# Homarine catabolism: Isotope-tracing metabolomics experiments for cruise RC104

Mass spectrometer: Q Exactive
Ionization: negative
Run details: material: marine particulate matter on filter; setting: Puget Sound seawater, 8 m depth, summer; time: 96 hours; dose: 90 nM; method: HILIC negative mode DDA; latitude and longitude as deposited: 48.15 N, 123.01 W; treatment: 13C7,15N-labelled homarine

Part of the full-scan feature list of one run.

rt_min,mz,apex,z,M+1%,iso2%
17.64,141.0002,5.9e4,-,-,-
17.66,121.0282,3.7e4,-,-,-
17.68,131.0350,4.2e4,-,-,-
17.68,212.2365,3.9e4,-,-,-
17.68,212.1321,2.9e4,-,-,-
17.68,215.0819,1.7e4,-,-,-
17.70,61.0360,3.2e4,-,-,-
17.70,152.9260,1.7e4,-,-,-
17.75,118.9407,7.4e4,-,-,-
17.75,131.0350,6.3e4,-,-,-
17.75,121.0394,3.7e4,-,-,-
17.78,61.0032,1.4e4,-,-,-
17.80,214.0804,1.1e5,-,-,-
17.80,80.0104,3.3e4,-,-,-
17.80,212.0267,1.5e4,-,-,-
17.80,71.0125,1.4e4,-,-,-
17.82,226.8849,1.4e4,-,-,-
17.85,143.1065,3.6e4,-,-,-
17.85,123.9007,2.9e4,-,-,-
17.85,228.0693,2.6e4,-,-,-
17.87,93.0080,4.3e4,-,-,-
17.87,164.9383,3.7e4,-,-,-
17.93,147.0300,1.6e4,-,-,-
17.95,136.9483,3.9e4,-,-,-
17.95,121.0281,2.4e4,-,-,-
17.95,107.0366,1.7e4,-,-,-
17.95,135.9814,1.6e4,-,-,-
17.97,61.1150,1.1e5,-,-,-
17.97,211.2785,5.5e4,-,-,-
17.97,155.9991,2.3e4,-,-,-
17.97,157.0103,2.1e4,-,-,-
17.97,191.0930,1.8e4,-,-,-
17.97,125.8988,1.6e4,-,-,-
17.97,154.0611,1.5e4,-,-,-
17.97,112.9979,1.4e4,-,-,-
17.99,212.0545,1.1e5,1,12,-
17.99,148.1120,4.9e4,-,-,-
17.99,146.0235,2.3e4,-,-,-
17.99,212.1226,1.8e4,-,-,-
18.02,212.0164,3.8e4,-,-,-
18.02,212.0251,2.1e4,-,-,-
18.02,61.0254,1.6e4,-,-,-
18.02,212.3615,1.4e4,-,-,-
18.04,212.8744,5.5e4,-,-,-
18.04,172.0618,3.8e4,-,-,-
18.04,100.0026,2.8e4,-,-,-
18.04,185.0823,2.2e4,-,-,-
18.04,61.0022,2.0e4,-,-,-
18.04,203.0929,2.0e4,-,-,-
18.04,162.0298,1.6e4,-,-,-
18.04,228.0881,1.5e4,-,-,-
18.06,175.0615,7.3e4,-,-,-
18.06,93.0080,5.4e4,-,-,-
18.06,149.0457,5.3e4,-,-,-
18.06,194.9297,4.7e4,-,-,-
18.06,94.0284,4.0e4,-,-,-
18.06,134.0711,4.0e4,-,-,-
18.06,114.0183,3.7e4,-,-,-
18.06,140.0453,3.5e4,-,-,-
18.06,187.0616,3.4e4,-,-,-
18.06,198.0778,3.1e4,-,-,-
18.06,89.0131,3.0e4,-,-,-
18.06,76.9866,2.8e4,-,-,-
18.06,135.0300,2.7e4,-,-,-
18.06,151.0613,2.4e4,-,-,-
18.06,69.0081,2.4e4,-,-,-
18.06,132.0289,1.7e4,-,-,-
18.06,146.0541,1.6e4,-,-,-
18.06,158.0713,1.5e4,-,-,-
18.09,141.0293,1.4e4,-,-,-
18.12,141.0002,7.8e4,-,-,-
18.12,193.0722,2.1e4,-,-,-
18.12,76.0026,1.8e4,-,-,-
18.12,115.0288,1.7e4,-,-,-
18.14,144.0555,4.0e4,-,-,-
18.14,253.9021,2.1e4,-,-,-
18.14,94.0397,1.5e4,-,-,-
18.14,92.9742,1.3e4,-,-,-
18.17,123.0187,3.7e4,-,-,-
18.17,212.0176,3.6e4,-,-,-
18.17,174.0775,2.0e4,-,-,-
18.17,157.0104,1.7e4,-,-,-
18.19,212.2360,3.9e4,-,-,-
18.19,114.0183,3.8e4,-,-,-
18.19,149.9615,3.7e4,-,-,-
18.19,146.0348,3.0e4,-,-,-
18.19,122.9663,2.2e4,-,-,-
18.19,184.0619,2.0e4,-,-,-
18.19,200.0932,1.7e4,-,-,-
18.19,123.0299,1.5e4,-,-,-
18.20,98.9545,8.7e4,-,-,-
18.20,171.0666,7.1e4,-,-,-
18.20,177.0771,4.1e4,-,-,-
18.20,211.9114,4.0e4,-,-,-
18.20,161.0458,3.6e4,-,-,-
18.20,165.0770,3.2e4,-,-,-
18.20,84.0189,2.9e4,-,-,-
18.20,108.0383,2.7e4,-,-,-
18.20,121.0281,2.5e4,-,-,-
18.20,191.0565,2.2e4,-,-,-
18.20,160.0618,2.0e4,-,-,-
18.20,179.0565,1.9e4,-,-,-
18.20,138.9363,1.9e4,-,-,-
18.20,117.0445,1.4e4,-,-,-
18.20,103.9975,1.3e4,-,-,-
18.23,107.0237,1.1e5,-,-,-
18.23,212.0935,1.1e5,-,-,-
18.23,118.0397,1.1e5,-,-,-
18.23,61.1148,8.9e4,-,-,-
18.23,121.0394,7.8e4,-,-,-
18.23,138.0661,6.8e4,-,-,-
18.23,137.0344,6.4e4,-,-,-
18.23,211.2789,5.5e4,-,-,-
18.23,113.0343,5.0e4,-,-,-
18.23,194.9297,4.4e4,-,-,-
18.23,152.0454,4.3e4,-,-,-
18.23,61.0360,3.8e4,-,-,-
18.23,188.0568,2.9e4,-,-,-
18.23,135.0664,2.4e4,-,-,-
18.23,87.0186,2.3e4,-,-,-
18.23,176.0455,2.1e4,-,-,-
18.23,205.0725,2.1e4,-,-,-
18.23,92.0321,1.9e4,-,-,-
18.23,180.0768,1.8e4,-,-,-
18.23,204.0881,1.7e4,-,-,-
18.23,210.0776,1.7e4,-,-,-
18.23,211.7862,1.5e4,-,-,-
18.23,79.0288,1.4e4,-,-,-
18.25,160.9532,1.3e4,-,-,-
18.27,125.8988,1.5e4,-,-,-
18.29,214.0801,1.1e5,-,-,-
18.31,135.0297,2.0e4,-,-,-
18.33,61.0169,8.9e4,-,-,-
18.33,61.0363,2.8e4,-,-,-
18.35,61.1150,9.6e4,-,-,-
18.35,96.9760,4.2e4,-,-,-
18.35,102.9873,1.4e4,-,-,-
18.35,199.1694,1.4e4,-,-,-
18.37,186.0776,6.9e4,-,-,-
18.37,61.0165,6.3e4,-,-,-
18.37,90.0084,5.5e4,-,-,-
18.37,96.0553,4.9e4,-,-,-
18.37,190.0725,3.6e4,-,-,-
18.37,121.0281,3.0e4,-,-,-
18.37,135.0298,2.5e4,-,-,-
18.37,107.0366,2.5e4,-,-,-
18.37,147.0301,2.2e4,-,-,-
18.37,135.0188,2.1e4,-,-,-
18.37,118.0033,1.8e4,-,-,-
18.37,142.0399,1.7e4,-,-,-
18.37,152.0817,1.4e4,-,-,-
18.39,146.0348,4.5e4,-,-,-
18.39,133.0395,3.6e4,-,-,-
18.39,115.0499,1.8e4,-,-,-
18.39,270.0653,1.4e4,-,-,-
18.42,159.0300,1.5e4,-,-,-
18.46,66.0084,5.4e4,-,-,-
18.46,166.0611,3.4e4,-,-,-
18.46,135.0663,2.8e4,-,-,-
18.46,158.0461,2.7e4,-,-,-
18.46,161.0822,2.3e4,-,-,-
18.46,184.0619,2.1e4,-,-,-
18.46,185.0823,1.9e4,-,-,-
18.46,129.0292,1.8e4,-,-,-
18.46,141.0294,1.5e4,-,-,-
18.46,94.0397,1.4e4,-,-,-
18.48,93.0081,6.2e4,-,-,-
18.48,110.0427,3.1e4,-,-,-
18.48,245.9133,1.9e4,-,-,-
18.48,134.0459,1.5e4,-,-,-
18.50,61.0168,9.4e4,-,-,-
18.50,162.0774,1.6e4,-,-,-
18.51,138.9363,2.2e4,-,-,-
18.54,121.0282,3.1e4,-,-,-
18.56,157.0107,1.8e4,-,-,-
18.58,131.0350,9.5e4,-,-,-
18.58,150.9582,3.9e4,-,-,-
18.58,145.0970,3.3e4,-,-,-
18.58,135.0299,2.0e4,-,-,-
18.58,141.0657,1.5e4,-,-,-
18.60,61.0165,6.4e4,-,-,-
18.60,211.9116,3.5e4,-,-,-
18.60,293.1756,1.3e4,-,-,-
18.62,132.0191,2.1e4,-,-,-
18.65,138.9360,1.5e4,-,-,-
18.65,196.9274,1.4e4,-,-,-
18.69,212.1322,2.8e4,-,-,-
18.69,118.0033,1.4e4,-,-,-
18.69,160.9483,1.4e4,-,-,-
18.79,158.9552,1.8e4,-,-,-
18.81,134.9598,3.1e4,-,-,-
18.81,138.9361,1.6e4,-,-,-
18.83,253.9021,1.4e4,-,-,-
18.85,61.1150,9.3e4,-,-,-
18.85,211.2787,4.8e4,-,-,-
18.85,212.8742,4.7e4,-,-,-
18.87,61.0167,1.1e5,-,-,-
18.87,131.0350,8.3e4,-,-,-
18.87,173.0458,3.4e4,-,-,-
18.87,212.2361,3.1e4,-,-,-
18.87,161.0457,3.1e4,-,-,-
18.87,89.0131,2.7e4,-,-,-
18.87,121.0281,2.5e4,-,-,-
18.87,138.9361,1.8e4,-,-,-
18.87,200.9528,1.5e4,-,-,-
18.87,237.1238,1.5e4,-,-,-
18.87,134.0460,1.4e4,-,-,-
18.91,150.9582,4.3e4,-,-,-
18.91,152.9260,1.6e4,-,-,-
18.93,61.0361,3.1e4,-,-,-
18.96,194.9297,3.3e4,-,-,-
18.98,104.0240,2.8e4,-,-,-
18.98,185.0823,2.3e4,-,-,-
18.98,147.0300,2.0e4,-,-,-
18.98,126.0296,1.9e4,-,-,-
18.98,196.0620,1.6e4,-,-,-
18.98,262.9010,1.6e4,-,-,-
19.00,121.0281,2.7e4,-,-,-
19.02,92.9742,1.7e4,-,-,-
19.02,220.9159,1.4e4,-,-,-
19.05,61.0006,1.1e5,-,-,-
19.06,314.8807,2.4e4,-,-,-
19.06,138.9362,1.3e4,-,-,-
19.08,141.0002,7.2e4,-,-,-
19.08,191.0930,1.9e4,-,-,-
19.08,131.9966,1.6e4,-,-,-
19.08,204.0880,1.4e4,-,-,-
19.08,114.9850,1.4e4,-,-,-
19.11,61.1150,7.4e4,-,-,-
19.11,214.9329,3.4e4,-,-,-
19.15,61.0163,6.2e4,-,-,-
19.15,264.9426,1.7e4,-,-,-
19.15,92.9585,1.4e4,-,-,-
19.17,61.0004,1.1e5,-,-,-
19.20,121.0281,3.1e4,-,-,-
19.22,76.9967,1.7e4,-,-,-
19.22,270.0652,1.5e4,-,-,-
19.24,212.0255,1.9e4,-,-,-
19.26,131.0350,9.8e4,-,-,-
19.26,211.2785,4.6e4,-,-,-
19.26,212.8743,4.3e4,-,-,-
19.26,191.0565,2.9e4,-,-,-
19.26,135.0299,2.7e4,-,-,-
19.26,97.0029,1.8e4,-,-,-
19.26,138.9361,1.6e4,-,-,-
19.26,125.0707,1.3e4,-,-,-
19.28,274.9215,1.6e4,-,-,-
19.28,212.1239,1.5e4,-,-,-
19.30,158.0712,1.6e4,-,-,-
19.30,245.9132,1.5e4,-,-,-
19.34,61.0166,7.5e4,-,-,-
19.36,138.9362,1.7e4,-,-,-
19.36,177.0407,1.7e4,-,-,-
19.36,203.0568,1.3e4,-,-,-
19.39,61.1149,9.5e4,-,-,-
19.39,133.0394,3.9e4,-,-,-
19.39,193.0723,3.0e4,-,-,-
19.39,169.0509,1.5e4,-,-,-
19.41,214.0807,1.1e5,-,-,-
19.41,159.0665,9.0e4,-,-,-
19.41,90.0084,6.7e4,-,-,-
19.41,149.0457,5.8e4,-,-,-
19.41,119.0237,5.3e4,-,-,-
19.41,108.0553,4.3e4,-,-,-
19.41,172.0617,4.2e4,-,-,-
19.41,198.0777,4.2e4,-,-,-
19.41,201.0772,3.6e4,-,-,-
19.41,173.0823,3.6e4,-,-,-
19.41,228.0883,2.8e4,-,-,-
19.41,135.0299,2.2e4,-,-,-
19.41,137.0456,2.1e4,-,-,-
19.41,105.9346,1.7e4,-,-,-
19.41,185.0824,1.7e4,-,-,-
19.41,119.0350,1.6e4,-,-,-
19.41,79.0288,1.4e4,-,-,-
19.43,121.0281,2.9e4,-,-,-
19.43,174.0774,1.7e4,-,-,-
19.43,112.0503,1.6e4,-,-,-
19.43,141.0657,1.4e4,-,-,-
19.45,135.0346,1.6e4,-,-,-
19.47,183.0667,1.5e4,-,-,-
19.47,234.9225,1.4e4,-,-,-
19.49,61.0166,6.7e4,-,-,-
19.51,76.9867,4.8e4,-,-,-
19.51,69.0081,4.4e4,-,-,-
19.51,94.0033,4.2e4,-,-,-
19.51,110.0234,3.1e4,-,-,-
19.51,94.0397,2.3e4,-,-,-
19.51,137.0537,1.9e4,-,-,-
19.51,149.0345,1.8e4,-,-,-
19.51,158.0349,1.7e4,-,-,-
19.51,203.0929,1.6e4,-,-,-
19.51,200.0932,1.6e4,-,-,-
19.51,108.0441,1.5e4,-,-,-
19.51,159.0301,1.4e4,-,-,-
19.51,155.0352,1.3e4,-,-,-
19.54,109.0757,2.5e4,-,-,-
19.54,173.9765,2.3e4,-,-,-
19.54,199.1694,1.5e4,-,-,-
19.56,131.0813,3.5e4,-,-,-
19.56,121.0280,2.8e4,-,-,-
19.56,212.1227,1.9e4,-,-,-
19.58,211.2790,3.4e4,-,-,-
19.58,158.9552,1.8e4,-,-,-
19.60,61.0360,3.8e4,-,-,-
19.60,61.0364,2.4e4,-,-,-
19.60,253.9020,1.7e4,-,-,-
19.62,61.0258,1.8e4,-,-,-
19.64,135.0344,1.5e4,-,-,-
19.66,61.0167,1.0e5,-,-,-
19.66,122.9663,1.6e4,-,-,-
19.68,138.0296,3.8e4,-,-,-
19.71,61.0024,1.7e4,-,-,-
19.81,61.0161,6.0e4,-,-,-
19.81,212.0250,1.6e4,-,-,-
19.83,98.9654,1.1e5,-,-,-
19.83,262.9010,2.0e4,-,-,-
19.85,61.1149,9.9e4,-,-,-
19.85,199.1695,1.7e4,-,-,-
19.89,190.0724,3.6e4,-,-,-
19.89,192.0769,1.6e4,-,-,-
19.92,61.0007,1.1e5,-,-,-
19.92,158.0071,7.9e4,-,-,-
19.92,121.0281,3.3e4,-,-,-
19.92,142.0398,2.5e4,-,-,-
19.92,232.0832,2.4e4,-,-,-
19.92,107.0366,2.3e4,-,-,-
19.92,147.0551,2.2e4,-,-,-
19.92,200.0567,2.1e4,-,-,-
19.92,203.0568,1.9e4,-,-,-
19.92,225.0885,1.9e4,-,-,-
19.92,92.0128,1.7e4,-,-,-
19.92,123.0299,1.5e4,-,-,-
19.92,72.9917,1.4e4,-,-,-
19.94,212.0180,3.4e4,-,-,-
19.94,212.1322,3.0e4,-,-,-
19.94,274.9214,1.4e4,-,-,-
19.96,157.0102,1.5e4,-,-,-
19.96,146.0448,1.4e4,-,-,-
19.99,61.1149,7.1e4,-,-,-
19.99,211.2785,3.9e4,-,-,-
19.99,155.9992,1.7e4,-,-,-
19.99,275.8907,1.3e4,-,-,-
20.02,61.0169,1.2e5,-,-,-
20.02,150.9582,4.8e4,-,-,-
20.02,258.9437,1.5e4,-,-,-
20.04,202.0726,5.4e4,-,-,-
20.04,173.0822,4.0e4,-,-,-
20.04,135.0300,3.4e4,-,-,-
20.04,119.0601,3.1e4,-,-,-
20.04,165.0770,3.1e4,-,-,-
20.04,188.0568,3.0e4,-,-,-
20.04,158.0713,2.0e4,-,-,-
20.04,99.0550,2.0e4,-,-,-
20.04,190.0612,1.7e4,-,-,-
20.04,322.9179,1.6e4,-,-,-
20.04,106.0477,1.4e4,-,-,-
20.04,167.0563,1.3e4,-,-,-
20.06,171.0666,9.3e4,-,-,-
20.06,149.0457,8.3e4,-,-,-
20.06,90.0084,7.8e4,-,-,-
20.06,119.0237,7.2e4,-,-,-
20.06,133.0395,6.9e4,-,-,-
20.06,116.0241,6.8e4,-,-,-
20.06,160.0505,5.8e4,-,-,-
20.06,96.0553,5.8e4,-,-,-
20.06,123.0186,5.2e4,-,-,-
20.06,164.0454,5.1e4,-,-,-
20.06,120.0190,4.7e4,-,-,-
20.06,216.0882,4.4e4,-,-,-
20.06,191.0565,3.8e4,-,-,-
20.06,201.0772,3.6e4,-,-,-
20.06,117.0193,3.5e4,-,-,-
20.06,108.0383,3.5e4,-,-,-
20.06,133.0588,2.9e4,-,-,-
20.06,126.0296,2.8e4,-,-,-
20.06,156.0556,2.8e4,-,-,-
20.06,200.0568,2.6e4,-,-,-
20.06,162.0774,2.4e4,-,-,-
20.06,196.0620,2.4e4,-,-,-
20.06,149.0345,2.3e4,-,-,-
20.06,204.0882,2.2e4,-,-,-
20.06,115.0288,2.2e4,-,-,-
20.06,172.0505,2.0e4,-,-,-
20.06,270.0652,1.9e4,-,-,-
20.06,108.0441,1.7e4,-,-,-
20.06,219.0882,1.6e4,-,-,-
20.06,122.0234,1.5e4,-,-,-
20.06,137.0708,1.5e4,-,-,-
20.06,185.0459,1.3e4,-,-,-
20.08,220.9157,1.8e4,-,-,-
20.08,183.0667,1.6e4,-,-,-
20.08,168.0767,1.6e4,-,-,-
20.08,121.0588,1.5e4,-,-,-
20.11,61.0363,3.1e4,-,-,-
20.11,228.0882,2.6e4,-,-,-
20.11,114.0547,1.9e4,-,-,-
20.11,316.9009,1.4e4,-,-,-
20.11,80.0240,1.4e4,-,-,-
20.13,61.0169,7.3e4,-,-,-
